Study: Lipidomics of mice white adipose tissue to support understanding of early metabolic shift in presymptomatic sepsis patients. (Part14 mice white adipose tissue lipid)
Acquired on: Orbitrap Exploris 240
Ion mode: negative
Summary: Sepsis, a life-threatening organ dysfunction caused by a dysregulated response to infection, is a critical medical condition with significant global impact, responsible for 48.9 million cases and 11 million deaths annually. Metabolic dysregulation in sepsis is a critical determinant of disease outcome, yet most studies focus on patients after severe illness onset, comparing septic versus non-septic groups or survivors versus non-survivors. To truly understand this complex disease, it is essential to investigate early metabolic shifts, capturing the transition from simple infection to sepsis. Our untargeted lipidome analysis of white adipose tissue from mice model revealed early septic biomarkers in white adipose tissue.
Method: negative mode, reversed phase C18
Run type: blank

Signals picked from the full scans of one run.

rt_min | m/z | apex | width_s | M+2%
21.32 | 385.892 | 2.7e4 | 7 | -
21.32 | 420.892 | 2.5e4 | 15 | -
21.32 | 530.807 | 2.3e4 | 6 | -
21.33 | 978.708 | 2.5e4 | 6 | -
21.34 | 842.734 | 3.6e4 | 22 | -
21.34 | 639.837 | 3.4e4 | 13 | -
21.34 | 728.751 | 3.4e4 | 10 | -
21.34 | 223.886 | 2.9e4 | 20 | -
21.35 | 304.926 | 2.7e4 | 7 | -
21.35 | 307.897 | 2.7e4 | 32 | -
21.35 | 556.868 | 2.4e4 | 17 | -
21.37 | 344.864 | 2.8e4 | 29 | -
21.37 | 671.797 | 2.7e4 | 6 | -
21.37 | 572.847 | 2.4e4 | 19 | -
21.37 | 814.786 | 2.4e4 | 12 | -
21.38 | 904.706 | 3.5e4 | 19 | -
21.38 | 790.725 | 2.8e4 | 5 | -
21.38 | 280.905 | 2.8e4 | 26 | -
21.39 | 784.765 | 3.8e4 | 15 | -
21.39 | 820.738 | 3.2e4 | 7 | -
21.39 | 718.777 | 2.5e4 | 12 | -
21.40 | 555.871 | 3.1e4 | 17 | -
21.40 | 752.751 | 2.8e4 | 10 | -
21.40 | 524.789 | 2.5e4 | 14 | -
21.40 | 233.155 | 2.2e4 | 3 | -
21.41 | 758.767 | 3.1e4 | 18 | -
21.41 | 702.806 | 2.9e4 | 9 | -
21.41 | 432.857 | 2.6e4 | 9 | -
21.41 | 275.880 | 2.5e4 | 4 | -
21.41 | 748.745 | 2.2e4 | 6 | -
21.43 | 778.747 | 2.5e4 | 18 | -
21.43 | 514.772 | 2.2e4 | 7 | -
21.43 | 405.864 | 2.2e4 | 24 | -
21.43 | 769.794 | 2.2e4 | 8 | -
21.44 | 774.747 | 5.3e4 | 23 | -
21.44 | 960.719 | 2.5e4 | 4 | -
21.46 | 762.775 | 5.0e4 | 35 | -
21.46 | 419.896 | 3.5e4 | 22 | -
21.47 | 238.875 | 2.4e4 | 11 | -
21.47 | 612.769 | 2.4e4 | 16 | -
21.48 | 650.748 | 3.2e4 | 7 | -
21.49 | 506.852 | 2.7e4 | 22 | -
21.49 | 201.802 | 2.5e4 | 16 | -
21.50 | 722.795 | 3.3e4 | 7 | -
21.50 | 660.764 | 2.7e4 | 22 | -
21.50 | 367.846 | 2.3e4 | 20 | -
21.51 | 634.762 | 2.8e4 | 9 | -
21.51 | 569.786 | 2.4e4 | 16 | -
21.52 | 211.831 | 2.3e4 | 15 | -
21.53 | 582.758 | 3.2e4 | 3 | -
21.55 | 846.734 | 3.0e4 | 17 | -
21.55 | 755.761 | 2.9e4 | 11 | -
21.55 | 330.877 | 2.4e4 | 8 | -
21.55 | 454.840 | 2.3e4 | 20 | -
21.56 | 514.772 | 2.3e4 | 13 | -
21.57 | 303.912 | 2.3e4 | 5 | -
21.59 | 254.856 | 2.2e4 | 4 | -
21.60 | 748.745 | 2.2e4 | 6 | -
21.61 | 531.841 | 2.2e4 | 7 | -
21.63 | 554.806 | 2.3e4 | 33 | -
21.64 | 519.849 | 3.2e4 | 14 | -
21.64 | 441.892 | 2.3e4 | 9 | -
21.65 | 567.773 | 2.7e4 | 5 | -
21.65 | 852.753 | 2.6e4 | 3 | -
21.66 | 590.835 | 2.6e4 | 24 | -
21.66 | 309.174 | 2.3e4 | 8 | -
21.67 | 392.888 | 2.5e4 | 10 | -
21.67 | 238.875 | 2.3e4 | 4 | -
21.68 | 349.829 | 2.3e4 | 12 | -
21.68 | 700.744 | 2.2e4 | 4 | -
21.69 | 242.888 | 2.5e4 | 3 | -
21.69 | 462.818 | 2.3e4 | 13 | -
21.71 | 336.930 | 2.3e4 | 10 | -
21.71 | 212.911 | 2.2e4 | 6 | -
21.73 | 820.736 | 2.5e4 | 6 | -
21.74 | 746.798 | 2.3e4 | 12 | -
21.77 | 612.770 | 2.6e4 | 10 | -
21.77 | 464.855 | 2.4e4 | 11 | -
21.77 | 212.954 | 2.2e4 | 14 | -
21.77 | 650.748 | 2.2e4 | 9 | -
21.78 | 254.924 | 2.9e4 | 3 | -
21.80 | 338.781 | 2.2e4 | 5 | -
21.81 | 280.941 | 2.7e4 | 23 | -
21.82 | 625.802 | 2.2e4 | 5 | -
21.84 | 722.795 | 3.0e4 | 4 | -
21.85 | 520.791 | 2.3e4 | 10 | -
21.88 | 307.856 | 2.3e4 | 9 | -
21.88 | 342.886 | 2.3e4 | 6 | -
21.89 | 359.871 | 2.3e4 | 15 | -
21.89 | 394.831 | 2.2e4 | 21 | -
21.90 | 254.924 | 3.3e4 | 5 | -
21.90 | 303.913 | 2.6e4 | 8 | -
21.91 | 612.769 | 2.2e4 | 3 | -
21.93 | 566.775 | 3.3e4 | 32 | -
